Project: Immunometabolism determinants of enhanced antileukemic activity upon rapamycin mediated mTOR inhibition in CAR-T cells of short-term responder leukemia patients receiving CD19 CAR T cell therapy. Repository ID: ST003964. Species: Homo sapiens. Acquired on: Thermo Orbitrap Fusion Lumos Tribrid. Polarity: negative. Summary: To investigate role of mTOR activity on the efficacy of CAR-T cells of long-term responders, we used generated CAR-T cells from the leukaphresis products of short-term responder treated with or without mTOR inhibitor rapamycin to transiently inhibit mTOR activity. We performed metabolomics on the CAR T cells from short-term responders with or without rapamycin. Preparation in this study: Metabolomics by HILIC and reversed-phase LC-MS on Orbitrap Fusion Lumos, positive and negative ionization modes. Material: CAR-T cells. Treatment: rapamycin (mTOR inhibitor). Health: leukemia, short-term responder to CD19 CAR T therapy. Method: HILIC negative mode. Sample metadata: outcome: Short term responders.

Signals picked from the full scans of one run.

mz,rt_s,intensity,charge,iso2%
306.0580,324,6.5e4,-,-
366.1536,325,6.0e4,-,-
115.0401,326,4.9e5,1,-
123.9751,326,9.3e4,-,-
112.9810,326,6.6e4,-,-
287.9698,326,6.5e4,-,-
246.9842,327,4.1e4,-,-
116.9339,328,8.3e4,-,-
123.9791,329,2.3e5,-,-
122.9786,329,1.1e5,-,-
122.0786,329,5.3e4,-,-
153.9816,329,5.2e4,-,-
121.0778,329,2.3e5,-,-
121.0315,329,4.4e4,-,-
112.9896,331,9.1e4,-,-
134.0473,331,2.1e5,-,-
326.1107,331,7.1e4,-,-
752.5585,332,1.6e5,-,-
351.0646,332,9.6e4,-,-
124.9799,332,9.4e4,-,-
122.9715,332,6.1e4,-,-
124.0882,332,8.6e4,-,-
96.9766,332,4.6e4,-,-
290.0369,333,2.2e5,1,-
116.9338,333,7.7e4,-,-
287.9697,333,6.0e4,-,-
720.4988,333,5.2e4,-,-
114.9206,333,5.1e4,-,-
260.9967,333,5.3e4,-,-
95.0251,334,1.8e5,-,-
122.0905,335,7.7e4,-,-
116.9338,336,9.1e4,-,-
135.0365,336,4.7e4,-,-
122.0883,336,8.2e4,-,-
122.9804,337,1.1e5,-,-
753.5639,337,8.5e4,-,-
313.1277,337,5.9e4,-,-
136.0346,338,3.8e5,-,-
92.0254,339,1.9e5,-,-
136.0283,340,9.3e4,-,-
